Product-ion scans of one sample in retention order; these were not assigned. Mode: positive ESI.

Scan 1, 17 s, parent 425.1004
tall	367.1393
medium	368.1417
short	164.9385	180.9138	205.0790

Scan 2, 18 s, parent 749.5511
tall	367.1383	591.4468	749.5479
medium	116.1107	158.1248	383.1154	592.4526	593.4527
short	83.0535	84.0595	96.9256	98.1004	112.9029	115.0811	135.0040	159.1291	191.0880	192.0475	368.1413	380.9217	389.1147	403.8762	434.3274	435.3252	573.4374	573.9910	574.4355	589.7526

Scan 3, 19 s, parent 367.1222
tall	367.1220
medium	205.0685
short	80.9465	84.0792	110.0692	129.1040	130.1048	132.9866	135.0044	164.9293	176.0636	177.0560	180.9053	181.0946	191.0410	191.0698	192.0393	192.0940	206.0715	214.0064	252.1586	302.1024	350.0783

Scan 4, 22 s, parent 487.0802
tall	367.1204
medium	368.1237
short	124.9352	129.1033	130.0821	142.9477	164.9268	205.0683	369.1263

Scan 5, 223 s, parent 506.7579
tall	129.1031
medium	102.0556	104.0545	110.0709	120.0794	130.1066	132.1028	136.0764	171.1060	185.1705	201.1230	209.0969	213.0872	215.1386	226.1192	228.1367	229.1313	229.1569	230.0728	231.0578	231.1012	243.1370	244.1259	275.1382	278.1859	279.1693	462.2109
short	126.0556

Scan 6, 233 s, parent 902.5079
tall	902.5119
short	109.0276	135.0278	147.0751	168.0692	182.0993	186.0965	189.1187	215.1419	226.0876	232.0930	245.1921	301.1532	401.2020	426.2355	463.2701	521.7734	522.3230	548.1954	552.2054	587.8392	601.3397	668.3047	677.7731	704.3890	768.3802	881.8597	900.4943

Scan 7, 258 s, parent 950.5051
tall	729.3907
medium	116.0687	120.0816	232.1745	268.1661	318.1465	325.1881	341.1740	342.1811	365.1975	367.1295	426.7111	438.2468	515.7736	543.7820	559.3123	585.2995	586.3326	590.8738	730.4062	731.3935	732.3701	780.4171	876.4675	877.4571	892.4806	911.3648	948.3439

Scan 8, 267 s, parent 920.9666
tall	215.1402	279.1351
medium	138.9085	143.0840	154.1768	160.9915	227.0783	281.1442	297.1275	367.1685	369.1328	369.1748	378.6808	384.7199	419.2163	501.2514	527.3285	544.2285	571.2774	572.8130	579.2970	603.7253	615.8450	692.8076	758.3969	769.8429	835.8650	862.4528

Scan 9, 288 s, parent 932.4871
tall	932.4882
medium	84.0430	234.1081	366.1411	431.2621
short	120.0885	147.0782	158.0166	158.0766	217.0840	292.1018	296.1177	387.1453	422.0401	430.2283	474.1808	481.7471	484.0579	508.2680	631.1982	657.2214	692.8762	702.3555	798.2578	829.4984	902.8288	928.7073	929.1960

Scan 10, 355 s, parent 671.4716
tall	129.1030	186.1248	566.4312	671.4702
medium	130.1074	139.0890	197.1572	243.1466	245.1241	268.2224	380.8775	404.2559	435.3394	453.3441	548.4214	549.4154	567.4340	653.4613	669.8794
short	84.0794	154.0881	203.1027	233.1778	270.1415	292.8633	311.2059	341.2389	414.1344

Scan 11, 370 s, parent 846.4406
tall	415.2137	437.1937
medium	119.0830	135.0805	416.2130	438.2049
short	104.1030	129.0515	133.0625	135.0072	173.0905	175.1049	181.0976	266.0727	281.1341	294.2425	434.2102	437.2569	447.8905	453.1520	469.2845	555.9401	579.2540	616.2102	628.0204	663.3044	676.0052	745.4456

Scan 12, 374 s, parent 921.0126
tall	136.0762	150.0383	168.0434	235.1526	237.1259	243.1326	255.0094	261.1472	309.0663	339.2911	374.0371	414.0081	420.2279	452.2292	517.3193	543.1384	616.3425	652.5246	675.8491	689.3680	707.0534	727.6468	760.4100	761.4316	769.3674	789.0717	796.0727	821.9564

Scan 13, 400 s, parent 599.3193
tall	339.2895
medium	135.1156	340.2922
short	83.0837	98.9835	109.0965	112.1111	123.1147	136.0776	155.0070	156.0240	169.1410	173.0913	185.1194	215.1380	225.0136	242.2045	247.2486	261.0400	265.2490	309.9172	318.0751	323.1579	341.2973	348.8905	406.1158	485.1657	514.2737

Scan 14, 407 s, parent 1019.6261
tall	496.3398
medium	104.1042	497.3486	518.3208	519.3281
short	90.9779	105.1073	182.9480	200.0403	251.1704	291.1950	329.1559	351.0464	459.2337	460.2506	461.2573	478.3274	483.0518	520.3353	524.0920	546.3402	651.2309	785.4246	808.5790	836.5370	837.9348	878.9759	887.9036

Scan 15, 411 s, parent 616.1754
tall	616.1756
medium	86.0945	120.0861	127.0886	173.0719	199.0517	262.0892	557.1562	614.1752
short	151.0065	184.0789	186.0693	195.1224	215.1576	221.1885	263.9462	290.9878	308.0466	310.9142	373.4376	422.2229	427.8868	450.1855	453.2216	478.2629	486.2461	498.1312	556.1267

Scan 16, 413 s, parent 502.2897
tall	441.2364	445.2707
medium	104.1090	121.1057	202.9949	252.9157	297.2267	313.2736	314.2754	339.2892	340.2909	379.2727	446.2686	459.2391	460.2452
short	86.0964	109.1004	145.9948	151.9780	184.0762	195.0005	225.0935	286.2736	415.1703	433.1886	441.2846	461.2574	476.2039

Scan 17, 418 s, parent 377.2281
tall	184.0744
medium	95.0869	109.1069	180.1389
short	97.0078	135.0006	152.1378	162.1263	175.0396	183.9987	205.1052	210.0975	217.1048	228.1675	241.0890	242.1149	247.2423	252.1172	252.8753	253.0935	258.1117	261.1450	287.2001	289.1607	302.9854	313.2718	353.1288	368.7137

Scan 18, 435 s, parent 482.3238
tall	341.3065
medium	176.0612	285.2788	342.3072
short	89.0600	97.9911	135.0073	151.1510	155.1189	169.1925	200.1728	201.1950	209.1618	213.1016	233.1820	250.3084	267.2773	270.0403	294.1644	295.1573	295.2427	298.9329	335.0323	345.2719	357.1442	359.2058	382.2756	464.3157

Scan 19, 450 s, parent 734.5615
tall	184.0742
short	86.0929	89.1070	104.1114	110.0746	117.0884	127.1025	133.0834	162.0580	169.1332	175.1131	185.0827	234.1120	279.2647	304.9434	339.3106	370.2190	407.0858	431.3081	467.3238	475.2946	478.3374	486.7699	592.9368	629.3425	688.9060	713.4503	732.5426

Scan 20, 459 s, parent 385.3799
tall	324.3257
medium	325.3283
short	99.0903	112.0858	137.1315	153.1200	177.1313	211.1590	215.1233	229.0330	230.1324	241.0025	253.0838	258.0956	295.1917	298.0882	298.1946	324.8324	326.3370	343.1404

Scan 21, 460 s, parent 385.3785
tall	324.3233
medium	325.3282
short	95.0886	109.0984	111.0421	125.1333	176.8797	184.1682	186.9084	246.2519	262.1348	264.2665	270.7429	286.1258	295.1981	311.3004	323.7830	324.0012	325.2799	345.0943	354.2234	383.3215	385.3831

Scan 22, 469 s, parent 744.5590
tall	184.0738
medium	603.5341	604.5311	605.5472	606.5508
short	99.1179	123.1167	125.0028	125.1489	137.1313	164.0096	166.0833	177.1232	181.1192	185.0783	211.0260	229.0087	248.2557	262.0802	307.0747	339.2865	370.1344	508.3808	603.4766	604.6298	607.5585	683.5156	722.4403

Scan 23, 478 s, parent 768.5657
tall	184.0727
medium	137.1221	577.5216	598.4201	629.5562	631.5883	709.5022	766.5737
short	113.1152	119.0908	164.0098	165.1599	184.0309	185.0744	195.0034	200.9668	236.2397	258.1115	293.2923	336.0666	336.9016	398.2660	581.5248	583.5015	626.0452	627.5322	679.7792	766.5327

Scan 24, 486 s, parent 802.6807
tall	184.0736
medium	185.0791
short	104.1071	124.9988	130.0641	146.9835	151.0653	154.0880	155.0073	156.1478	162.0576	186.0759	275.9190	276.9369	301.1121	362.2674	366.2929	367.3056	377.8959	421.2804	535.5035	611.4239	659.5961	661.6104	662.6110	689.6717	721.3127	757.4226

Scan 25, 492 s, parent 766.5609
tall	184.0739
medium	577.5247	763.5916
short	86.0944	97.0994	103.0104	109.1002	120.9624	138.0556	142.0346	146.9882	157.1975	175.1071	182.8429	185.1080	195.0023	286.1789	340.0382	388.2519	393.8338	420.2112	510.3884	578.4982	585.5563	604.5448	605.5276	709.5161	762.5839

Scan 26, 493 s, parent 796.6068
tall	184.0728
medium	195.0015
short	111.1133	114.1427	132.9868	134.9979	137.1288	146.9836	152.9748	172.0406	185.0716	186.0803	259.1275	265.2648	300.9913	323.2893	338.2303	339.2950	378.1740	440.2162	585.4467	604.5850	613.4840	626.5281	654.5569	750.3487	754.5310	755.0280

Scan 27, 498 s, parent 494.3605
tall	322.3464
medium	251.0455	307.1079	323.3500	341.3585	363.1736	365.1705
short	114.0644	149.9413	155.0108	156.0066	184.0714	199.1196	279.0520	288.8226	308.1174	324.3417	340.3614	340.4135	364.1784	382.1981	419.2399	420.2292	432.2166	441.2148	475.3117	476.3537	477.3117

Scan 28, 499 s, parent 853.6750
tall	184.0738
medium	80.0425	97.1037	146.9815	164.0098	186.0764	386.3247	408.1492	478.3329	577.5340	578.5444	670.6136	794.6053	853.6797
short	185.0787	191.1586	330.0770	504.3505	525.2316	550.2421	572.3051	613.5198	651.3846	709.5898	795.6010	796.5520	810.6907	850.6540

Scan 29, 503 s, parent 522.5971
tall	522.5967
medium	348.3645	366.3745	446.3387
short	94.0757	153.1568	155.0446	162.0274	231.1194	263.1401	264.8390	281.2845	286.9909	302.9919	319.0185	349.3605	350.3769	354.9686	375.1692	378.3293	381.3279	381.3783	447.3374	478.1805	504.4525	518.6100	519.2497	520.3779

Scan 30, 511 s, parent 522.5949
tall	522.5947
medium	348.3582
short	81.0682	84.0793	85.0977	110.0388	115.0449	162.1283	184.0697	243.2072	250.2607	264.2726	269.1227	270.3082	273.0502	311.1458	316.9406	330.6831	349.3620	356.7566	366.3802	376.1740	383.3439	383.6909	401.8674	407.1328	414.1701	472.4544

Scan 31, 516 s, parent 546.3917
tall	119.0848	374.3796
medium	95.0867	117.0709	133.0648	135.0793	149.1292	155.0221	184.0765	252.2808	263.1254	264.1372	375.3831	376.3864	392.3837	393.3947	413.3052
short	115.0533	139.1569	177.0912	248.9293	250.2546	278.2883	292.2579	301.2812	392.4473	397.2029	472.3549

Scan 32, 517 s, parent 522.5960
tall	522.5960
short	95.0885	101.0727	147.0148	155.0119	169.1351	177.1624	184.0734	219.1384	233.0174	248.2393	270.3135	276.2851	287.2022	298.2107	300.9494	301.0426	313.2247	322.3495	324.0399	326.2159	339.3055	348.3611	348.4288	349.3568	358.7566	366.3645	520.2666

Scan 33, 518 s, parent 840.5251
tall	184.0728
medium	577.5193	782.5634
short	86.0909	137.1333	146.9837	185.0877	204.0921	283.0128	321.3153	339.2799	340.9626	426.3214	506.1982	522.5907	579.5294	599.4999	599.5403	646.6219	667.2974	701.6033	722.5933	723.4823	724.4943	783.5667	784.5683	837.6763	838.6344

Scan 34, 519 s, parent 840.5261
tall	184.0726
medium	577.5218	782.5601
short	129.0708	146.1030	146.9813	179.1420	186.0784	204.0953	262.0542	302.0304	312.9791	331.9173	573.5793	579.5698	599.5100	644.6381	645.6530	654.4871	657.5827	666.6466	697.4459	699.5947	709.5197	723.4811	779.5696	815.5415	826.7176

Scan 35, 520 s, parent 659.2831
tall	659.2869
medium	184.0740	193.8336	343.1987	529.3251	584.2805	633.9475
short	133.0900	136.0648	140.0635	158.9950	168.0591	231.0798	239.2401	255.0130	283.2914	285.7257	301.1776	395.1968	441.2012	479.4457	526.1741	527.1675	582.2575	584.2690	620.9861	638.3195	657.5062

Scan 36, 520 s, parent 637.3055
tall	393.0861	525.1802	581.2440	582.2467
medium	147.1198	337.0291	449.1456	583.2505	637.3025
short	80.9463	87.0436	99.0804	105.0647	115.0750	162.0426	240.1082	265.1691	273.1822	313.1835	338.0322	345.1611	358.2458	410.8805	455.3514	469.1102	517.6960	524.9353	544.1828

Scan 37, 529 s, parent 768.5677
tall	184.0730
medium	164.0082	627.5300
short	84.0833	85.0943	86.0948	95.0910	100.0723	103.1199	127.1474	129.0689	146.9809	166.0119	184.0338	186.0775	195.0026	196.0155	279.2548	341.3056	509.3718	577.5209	583.5259	628.5052	629.5496	631.5558	631.6101	707.5054	710.5296

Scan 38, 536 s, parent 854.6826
tall	184.0749	794.5911
medium	86.1020	124.9999	140.0683	146.9787	148.9570	163.1172	185.0740	283.9947	578.2451	580.5324	609.5422	634.6337	670.5611	782.5690	784.5779	788.6321	791.5448	794.6068	795.6061	796.5935	799.5082	808.5926	811.5673	850.6835	851.6377	854.6787

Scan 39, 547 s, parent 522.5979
tall	522.5975
short	113.1342	126.0268	151.0729	173.1405	184.0768	211.0954	213.1249	216.9231	218.0958	240.2747	243.8996	268.3054	269.2570	270.3164	276.1209	368.3928	406.8370	437.3023	472.3001	473.8220	477.0902	477.9720	478.4981	503.7029	507.8651	520.3500	520.5739

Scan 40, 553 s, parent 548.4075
tall	376.3976
medium	377.4004	394.3998	548.4078
short	98.9794	137.1385	140.0450	150.9972	155.0120	155.1190	184.0741	188.1010	190.0636	195.0675	214.0169	236.2368	250.2457	263.0758	302.1312	353.2295	374.1306	374.3844	376.0980	396.3959	407.3947	417.2557	530.3920	546.3649

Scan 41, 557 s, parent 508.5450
tall	508.5447
short	83.0871	95.0848	109.1067	155.0123	158.9775	184.0739	186.1212	227.1712	242.8511	248.1679	254.2486	254.2866	254.9464	256.2628	256.2940	265.9334	285.2959	319.1816	332.1746	377.1738	442.8983	450.5070	457.7423	467.9763	470.7628	493.5331	506.3559

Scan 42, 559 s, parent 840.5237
tall	184.0745
medium	146.9790	577.5223	580.5380	782.5736
short	109.0280	124.9957	139.0845	147.9840	165.8838	246.9298	302.1070	322.0760	393.0981	500.3449	522.6201	566.5182	578.5090	579.5392	599.5347	656.5676	700.9271	723.4879	777.5162	782.6765	784.5772	837.6647	838.6155

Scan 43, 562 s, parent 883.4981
tall	305.9819
medium	184.0739	235.9650	283.0188	306.9845	307.9814	308.9799	522.5979	605.5544	606.5576	742.5948	811.6025	883.5070
short	199.2207	283.0439	283.9919	303.0994	304.2281	325.0036	334.2071	347.0104	374.1191	374.1652	554.2551	577.6199	604.5532	618.4388	782.5831

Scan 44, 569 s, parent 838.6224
tall	184.0743
medium	146.9823	185.0739	577.5090	579.5334	612.6175	723.4919	724.4786	782.5707	835.5839	836.6020
short	106.9310	266.9876	270.0365	307.0288	323.0175	340.2879	351.2139	353.8003	489.3284	563.3131	575.4961	580.6560	662.6639	768.6016	770.5924	777.5309	778.5757

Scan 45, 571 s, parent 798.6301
tall	184.0730
short	86.0928	90.9761	146.9813	175.9609	185.0773	296.0355	339.2953	447.1000	613.5120	626.6663	683.4699	782.5629	784.5995	795.6028	796.5909

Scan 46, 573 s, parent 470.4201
tall	244.2613
medium	112.8953	155.1015	183.1123	197.1328	215.1231	226.2536	227.2570	245.2627	305.1166	396.3515
short	93.0680	125.0889	130.0484	153.1026	159.1129	170.9969	184.8893	214.1329	249.1240	272.9981	344.1460	352.1725	365.3312	401.8361	408.1609	467.2543	470.4222

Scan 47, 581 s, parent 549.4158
tall	102.0707	142.0848	156.0388	164.1039	165.0872	178.1141	199.0943	209.0727	265.1655	338.6771	508.5478	509.5615	532.5459	546.4946	547.3682
medium	133.0881	177.1153	188.1036	211.0636	221.1270	247.9896	256.2019	375.3078	376.3893	411.2997	465.3830	472.4079	547.4702

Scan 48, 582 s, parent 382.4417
tall	382.4382
medium	184.0725	324.3268
short	117.0689	123.1379	125.0000	173.1012	175.0394	185.0748	198.0578	199.0943	217.1016	226.2167	236.1083	240.0593	242.2816	253.1375	256.2656	258.1306	264.2664	281.1145	296.2410	302.1517	309.1335	311.2797	320.2198	323.2541	337.2117

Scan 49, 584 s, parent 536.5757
tall	536.5756
medium	282.2797
short	80.9449	85.9841	162.0478	167.0430	185.9045	213.1424	227.1176	256.2689	268.2338	268.2939	269.1723	282.3105	283.2819	283.3221	285.3064	295.2430	300.3060	341.2576	416.2939	481.2633	482.8215	508.5497	533.1198	534.3835	534.5961	534.7182

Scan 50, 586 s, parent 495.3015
tall	495.3005
short	105.0708	140.0614	184.0740	215.1436	227.2434	242.2785	254.2878	270.3083	280.8579	305.1411	306.1385	309.7979	349.3321	361.1904	362.2073	391.2594	392.3729	393.2961	419.2560	420.2657	455.2708	484.7319	486.9622	487.5545	489.3250	492.2757	493.4231

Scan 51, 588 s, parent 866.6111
tall	495.2999
medium	393.2967	496.3005
short	184.0735	260.9163	263.2527	272.7352	305.9803	394.2974	395.2935	494.4239	497.3045	519.5036	603.5285	605.5513	625.5072	782.5513	783.5840	808.5927	810.5912

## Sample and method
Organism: Homo sapiens
Acquired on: maXis
Material: cystic fibrosis sputum
Title: Microbial Demo Data ASM 2017
Keywords: P. aeruginosa
MassIVE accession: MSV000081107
